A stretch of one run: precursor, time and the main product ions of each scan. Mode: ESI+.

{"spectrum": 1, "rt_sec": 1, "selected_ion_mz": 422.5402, "peaks": [[98.975,20],[131.003,100],[149.013,58],[318.996,18],[393.979,17]]}

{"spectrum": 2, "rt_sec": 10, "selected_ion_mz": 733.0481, "peaks": [[115.038,11],[131.002,42],[149.013,35],[167.034,9],[377.016,40],[386.021,11],[602.024,13],[622.030,93],[623.033,11],[641.522,7],[644.013,100],[645.017,14]]}

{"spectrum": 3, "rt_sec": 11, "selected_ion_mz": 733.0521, "peaks": [[115.038,7],[131.002,25],[149.012,26],[167.021,9],[377.017,43],[386.014,6],[602.026,17],[622.028,100],[623.031,19],[644.010,62],[645.019,8]]}

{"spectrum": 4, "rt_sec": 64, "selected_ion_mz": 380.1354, "peaks": [[120.047,17],[126.054,8],[144.066,7],[148.042,5],[148.078,6],[166.050,5],[203.053,7],[205.051,33],[206.053,5],[207.068,8],[236.092,80],[237.094,6],[254.102,100],[255.107,16],[268.083,8],[282.096,5],[291.111,6],[362.120,14],[363.119,5],[380.138,5]]}

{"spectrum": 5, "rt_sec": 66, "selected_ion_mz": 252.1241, "peaks": [[72.083,5],[89.040,6],[117.033,15],[135.045,27],[136.050,4],[145.028,18],[163.040,100],[163.126,6],[164.042,7],[193.134,4],[207.065,21]]}

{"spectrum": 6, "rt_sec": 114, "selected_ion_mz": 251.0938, "peaks": [[119.050,18],[147.045,100],[148.042,5],[191.071,84],[192.071,19]]}

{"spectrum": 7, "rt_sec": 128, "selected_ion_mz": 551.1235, "peaks": [[117.034,3],[135.045,6],[145.028,5],[163.040,100],[164.043,8],[195.088,41],[196.093,4],[231.018,3],[273.030,5],[374.076,3],[393.050,5],[405.068,3],[411.061,13],[412.063,3],[429.073,15]]}

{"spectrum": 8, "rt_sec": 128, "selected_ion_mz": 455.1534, "peaks": [[135.046,5],[163.040,16],[164.043,3],[455.154,100]]}

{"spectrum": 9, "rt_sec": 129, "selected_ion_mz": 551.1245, "peaks": [[135.044,4],[145.029,6],[163.040,100],[164.042,9],[195.089,12],[213.005,4],[231.017,7],[255.019,4],[273.027,7],[387.060,3],[393.049,4],[411.059,10],[429.070,13]]}

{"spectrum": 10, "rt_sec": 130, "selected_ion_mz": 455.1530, "peaks": [[163.039,31],[323.114,6],[455.152,100]]}

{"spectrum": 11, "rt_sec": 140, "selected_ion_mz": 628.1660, "peaks": [[163.035,14],[215.052,5],[264.058,5],[274.069,100],[275.072,14],[303.087,4],[377.084,49],[378.088,8],[625.034,14]]}

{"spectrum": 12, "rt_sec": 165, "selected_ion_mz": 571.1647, "peaks": [[219.018,1],[313.090,2],[323.195,1],[329.080,2],[399.122,1],[409.110,2],[427.124,4],[428.118,2],[439.122,2],[440.131,1],[461.126,7],[462.130,2],[509.167,16],[510.163,5],[511.147,2],[512.139,1],[553.131,1],[571.164,100]]}

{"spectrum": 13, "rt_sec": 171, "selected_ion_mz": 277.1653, "peaks": [[117.035,8],[119.050,8],[120.084,4],[134.037,7],[145.029,52],[147.044,49],[149.061,9],[177.054,69],[206.055,11],[221.081,100]]}

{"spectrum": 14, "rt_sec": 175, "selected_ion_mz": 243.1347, "peaks": [[84.046,100],[85.050,6],[86.098,54],[98.977,5],[132.102,30],[152.108,5],[153.104,9]]}

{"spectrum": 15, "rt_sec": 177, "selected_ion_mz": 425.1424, "peaks": [[131.003,13],[149.014,9],[230.138,7],[264.125,23],[341.149,13],[387.209,5],[389.170,7],[425.142,100]]}

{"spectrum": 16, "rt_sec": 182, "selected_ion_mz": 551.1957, "peaks": [[85.067,9],[127.038,6],[131.087,11],[145.050,5],[145.101,6],[149.095,31],[150.102,6],[163.111,9],[164.115,4],[165.093,5],[167.106,23],[191.107,32],[192.111,6],[197.119,6],[209.117,100],[210.122,10],[227.128,69],[228.129,9],[249.124,6],[382.126,9],[384.177,4],[400.134,4],[489.190,14],[551.195,36]]}

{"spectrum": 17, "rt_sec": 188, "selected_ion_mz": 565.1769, "peaks": [[116.070,15],[127.039,100],[421.168,29],[503.209,46]]}

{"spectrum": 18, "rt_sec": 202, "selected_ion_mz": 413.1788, "peaks": [[97.031,6],[120.081,21],[121.028,4],[121.085,2],[125.000,3],[158.120,2],[162.090,10],[163.040,4],[166.086,18],[184.073,16],[203.056,3],[208.098,7],[230.079,6],[413.178,100]]}

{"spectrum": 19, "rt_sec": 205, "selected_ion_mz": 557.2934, "peaks": [[84.047,7],[97.028,16],[115.086,16],[127.039,5],[147.044,11],[187.109,100],[188.113,8],[209.089,7],[221.128,18],[226.120,19],[242.155,7],[249.124,15],[251.137,23],[261.124,8],[269.151,16],[279.134,18],[287.157,7],[297.146,17],[312.107,6],[337.150,13],[354.182,18],[355.176,8],[362.211,13],[392.219,17],[410.234,5],[490.272,10],[492.286,6],[520.275,10]]}

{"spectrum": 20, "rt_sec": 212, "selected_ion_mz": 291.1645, "peaks": [[97.031,6],[98.061,8],[114.103,18],[127.042,9],[131.131,47],[147.045,12],[157.109,35],[175.039,7],[186.032,6],[189.054,7],[201.054,14],[207.081,9],[217.058,7],[223.072,6],[234.064,6],[235.076,27],[236.081,9],[237.091,7],[252.077,11],[262.065,7],[263.071,35],[265.089,11],[267.102,33],[277.088,17],[278.057,100],[279.063,29],[280.071,8],[289.051,6]]}

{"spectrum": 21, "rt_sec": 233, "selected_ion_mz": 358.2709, "peaks": [[86.098,100],[144.082,5],[147.042,11],[158.119,5],[199.181,33],[200.181,5],[227.177,5],[245.186,10]]}

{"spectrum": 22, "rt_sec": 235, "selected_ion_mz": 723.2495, "peaks": [[97.032,9],[127.039,20],[145.049,9],[147.044,100],[148.049,11],[163.042,11],[163.079,5],[165.056,6],[217.088,8],[257.128,6],[261.076,12],[721.250,7],[721.364,7]]}

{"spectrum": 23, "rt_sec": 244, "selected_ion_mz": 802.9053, "peaks": [[130.052,9],[147.078,23],[169.134,53],[197.128,33],[198.126,13],[226.119,20],[240.098,17],[243.145,9],[257.125,11],[258.112,9],[309.158,14],[310.215,22],[337.150,40],[342.185,10],[354.177,36],[355.181,8],[408.225,49],[409.229,13],[429.212,9],[436.218,100],[437.220,23],[549.304,28],[557.277,10],[606.287,9],[663.382,13],[686.319,10],[703.341,81],[704.346,27]]}

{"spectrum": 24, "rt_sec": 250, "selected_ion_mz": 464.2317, "peaks": [[70.068,4],[84.044,4],[120.082,4],[126.055,4],[130.049,9],[163.039,21],[197.131,9],[217.138,7],[241.085,8],[245.128,5],[258.109,5],[286.044,15],[301.072,100],[302.076,21],[303.051,9],[303.170,4]]}

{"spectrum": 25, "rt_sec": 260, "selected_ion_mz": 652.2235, "peaks": [[97.029,88],[103.041,5],[106.029,9],[124.039,13],[127.040,8],[129.056,5],[145.049,6],[220.061,100],[221.066,13],[238.071,48],[239.074,5],[254.066,19],[280.082,6],[382.118,9],[400.124,24],[401.125,7],[442.132,7],[456.720,6],[482.162,7],[526.152,7],[530.762,4],[544.167,60],[545.169,17],[546.174,9],[649.241,15],[650.249,7],[650.302,11],[652.224,8]]}

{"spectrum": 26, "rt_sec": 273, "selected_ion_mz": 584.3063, "peaks": [[70.067,10],[126.055,4],[163.038,5],[167.121,4],[195.115,4],[225.126,6],[263.138,79],[264.143,7],[303.049,4],[314.185,6],[317.064,8],[322.179,11],[360.192,100],[361.195,25],[362.194,6],[581.243,3],[581.355,5]]}

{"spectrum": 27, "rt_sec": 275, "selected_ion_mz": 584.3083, "peaks": [[70.068,6],[97.030,4],[163.038,4],[195.110,4],[197.132,4],[225.124,5],[239.139,9],[263.140,69],[264.143,11],[322.176,12],[360.192,100],[361.196,15],[495.152,4],[558.019,7],[581.342,3]]}

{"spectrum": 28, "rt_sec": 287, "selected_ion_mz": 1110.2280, "peaks": [[226.117,11],[257.123,17],[275.136,15],[314.189,11],[322.178,15],[342.179,13],[354.179,23],[362.173,11],[429.218,12],[538.305,11],[557.266,15],[566.295,16],[606.291,11],[685.328,40],[686.318,17],[703.340,100],[704.346,48],[705.348,13],[798.409,32],[799.425,16],[813.384,13],[909.444,21],[910.463,12],[941.440,17],[1022.530,32],[1023.526,22],[1056.508,44],[1057.510,23]]}

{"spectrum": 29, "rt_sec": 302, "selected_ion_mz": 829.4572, "peaks": [[133.102,8],[141.020,27],[145.051,11],[159.028,9],[187.149,9],[201.155,7],[203.179,9],[207.175,13],[213.170,9],[217.158,11],[219.177,8],[231.173,12],[235.167,11],[249.185,13],[345.081,14],[379.299,9],[409.348,9],[419.330,30],[420.336,12],[426.347,8],[437.341,74],[438.344,38],[453.338,12],[455.352,100],[456.358,33],[457.365,8],[473.364,17],[474.363,9]]}

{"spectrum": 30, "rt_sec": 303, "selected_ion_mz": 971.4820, "peaks": [[85.030,15],[129.056,46],[141.019,12],[147.065,72],[159.028,9],[203.145,9],[203.180,14],[221.154,9],[235.169,16],[247.168,10],[305.089,13],[309.117,22],[395.332,12],[405.313,24],[406.320,9],[413.305,34],[414.309,9],[423.326,71],[424.330,21],[425.339,12],[433.309,8],[441.337,60],[442.341,17],[451.322,50],[452.324,16],[469.332,100],[470.335,39],[487.341,10]]}

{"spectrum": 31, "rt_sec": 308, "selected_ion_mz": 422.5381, "peaks": [[131.003,66],[149.015,100],[167.024,27],[331.955,25]]}

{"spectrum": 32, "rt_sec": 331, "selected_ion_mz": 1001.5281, "peaks": [[111.045,5],[129.055,14],[141.020,11],[145.049,9],[159.031,8],[171.067,7],[189.076,41],[201.165,5],[202.169,5],[203.177,9],[205.157,4],[215.179,8],[219.173,5],[233.189,5],[403.332,5],[404.341,8],[409.347,10],[421.346,100],[422.350,26],[423.351,5],[437.344,5],[439.357,37],[440.361,11],[597.381,7],[610.423,4],[627.422,15],[628.443,4],[645.428,4]]}

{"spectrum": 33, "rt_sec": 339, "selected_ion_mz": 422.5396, "peaks": [[131.003,100],[149.012,82],[167.024,20],[290.924,16]]}

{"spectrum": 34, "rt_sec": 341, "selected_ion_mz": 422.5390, "peaks": [[95.087,17],[131.001,100],[149.010,31],[167.021,18],[393.970,18]]}

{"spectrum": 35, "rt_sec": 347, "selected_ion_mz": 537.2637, "peaks": [[104.108,23],[121.100,3],[125.001,5],[184.074,100],[185.077,8],[258.111,4],[261.025,4],[279.040,8],[280.064,7],[293.023,7],[335.029,6],[347.069,3],[425.096,8],[481.086,24],[482.089,4],[491.237,4],[500.247,20],[500.309,4],[500.749,16],[518.323,33],[519.323,8],[520.328,4]]}

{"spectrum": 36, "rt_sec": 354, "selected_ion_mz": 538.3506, "peaks": [[86.098,4],[104.109,29],[125.000,5],[184.074,100],[185.076,8],[199.034,4],[518.322,10],[520.344,10],[521.350,5],[535.355,4],[535.397,24],[536.403,14],[538.348,12]]}

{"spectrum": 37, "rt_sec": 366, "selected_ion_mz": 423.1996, "peaks": [[98.978,1],[131.003,4],[149.013,3],[167.027,1],[287.964,1],[423.200,100]]}

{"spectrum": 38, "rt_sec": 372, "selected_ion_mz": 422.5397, "peaks": [[131.001,81],[149.014,100],[167.021,48]]}

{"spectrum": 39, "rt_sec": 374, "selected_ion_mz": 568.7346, "peaks": [[130.065,7],[184.075,4],[351.158,4],[393.672,4],[420.685,4],[434.699,5],[441.694,4],[449.216,5],[462.208,4],[463.697,4],[469.703,6],[470.199,4],[477.206,8],[483.716,7],[490.732,11],[491.238,5],[491.749,4],[501.697,4],[504.738,100],[505.237,98],[505.740,31],[506.236,5],[507.241,4],[515.718,5],[536.735,45],[537.237,30],[537.733,13],[568.735,12]]}

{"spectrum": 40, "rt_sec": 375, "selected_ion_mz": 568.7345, "peaks": [[130.067,13],[415.190,5],[447.150,4],[448.697,6],[449.706,6],[450.228,4],[456.684,5],[463.213,4],[469.702,8],[470.204,5],[476.705,6],[490.739,7],[504.736,100],[505.239,52],[505.740,18],[508.706,4],[536.734,22],[537.239,19],[537.742,8]]}

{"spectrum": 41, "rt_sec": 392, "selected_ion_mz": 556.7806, "peaks": [[306.281,7],[356.182,4],[402.220,4],[440.232,4],[473.198,4],[482.253,4],[496.748,11],[497.250,6],[503.762,9],[510.780,7],[511.277,5],[524.781,100],[525.284,72],[525.785,19],[526.295,4],[556.784,9]]}

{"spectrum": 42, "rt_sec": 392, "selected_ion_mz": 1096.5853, "peaks": [[195.001,5],[337.276,2],[500.274,7],[501.284,2],[619.283,3],[1032.588,46],[1033.589,30],[1034.592,9],[1035.595,3],[1096.582,100]]}

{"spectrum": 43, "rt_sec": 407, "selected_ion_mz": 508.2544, "peaks": [[184.073,12],[332.184,4],[337.274,12],[364.194,6],[364.703,4],[388.722,6],[389.226,3],[391.692,5],[405.721,5],[420.746,4],[423.216,3],[433.725,5],[434.232,3],[441.216,7],[441.718,5],[448.226,6],[448.725,6],[455.231,5],[462.260,6],[462.757,7],[476.256,100],[476.757,68],[477.259,29],[477.760,6],[478.252,4],[508.257,9]]}

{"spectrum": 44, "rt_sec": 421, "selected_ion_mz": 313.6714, "peaks": [[104.107,39],[112.991,23],[131.003,32],[136.934,8],[139.032,9],[149.014,18],[154.944,8],[158.041,12],[162.948,15],[163.012,8],[166.064,5],[180.956,26],[184.075,100],[192.960,13],[198.972,13],[210.972,12],[216.979,10],[228.977,8]]}

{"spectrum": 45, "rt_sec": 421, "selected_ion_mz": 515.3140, "peaks": [[86.098,4],[104.108,36],[146.982,15],[184.074,6],[313.274,20],[314.277,4],[459.249,100],[460.253,17],[478.329,7],[515.316,5]]}

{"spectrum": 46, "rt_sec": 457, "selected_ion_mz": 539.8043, "peaks": [[356.187,2],[363.185,2],[370.180,1],[376.692,1],[385.200,2],[409.726,1],[412.722,5],[413.229,3],[413.730,1],[417.712,1],[419.734,4],[420.237,2],[426.716,1],[452.266,1],[452.778,2],[469.268,4],[469.767,3],[474.253,2],[476.278,2],[477.278,2],[482.764,1],[483.277,1],[517.292,2],[525.810,8],[526.310,5],[526.810,2],[530.802,2],[539.804,100]]}

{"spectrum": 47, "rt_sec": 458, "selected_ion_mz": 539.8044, "peaks": [[120.083,2],[339.191,2],[356.182,3],[363.191,2],[370.178,3],[370.678,2],[371.209,1],[385.698,2],[395.725,3],[404.204,2],[412.724,5],[413.220,4],[413.723,2],[419.731,4],[420.227,2],[425.720,2],[452.272,4],[469.264,7],[469.767,4],[474.260,2],[476.266,2],[476.774,2],[482.758,2],[517.795,3],[525.808,9],[526.310,6],[526.814,2],[539.805,100]]}

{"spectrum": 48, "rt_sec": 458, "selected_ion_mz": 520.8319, "peaks": [[86.098,4],[104.108,21],[125.000,6],[184.074,100],[185.078,3],[341.305,5],[506.360,5]]}

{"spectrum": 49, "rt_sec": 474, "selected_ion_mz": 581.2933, "peaks": [[200.160,4],[397.224,4],[479.226,12],[521.271,13],[581.295,100]]}

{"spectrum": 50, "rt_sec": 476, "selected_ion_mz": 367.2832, "peaks": [[309.280,100],[310.283,24],[324.333,5],[365.109,5],[367.284,26]]}

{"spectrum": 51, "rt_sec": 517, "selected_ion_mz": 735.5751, "peaks": [[184.074,38],[379.283,100],[380.285,23],[381.289,6]]}

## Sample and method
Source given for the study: food metagenome
MS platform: maXis
Setting: solid material, frozen
Method: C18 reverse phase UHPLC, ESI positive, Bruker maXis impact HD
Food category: food_source_complex
Extract: ethanol-water (19:1)
Material: Nutrition_bar_or_meal_replacement_bar_NFS
Data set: GFOP - Food - Beverage - Data set 1
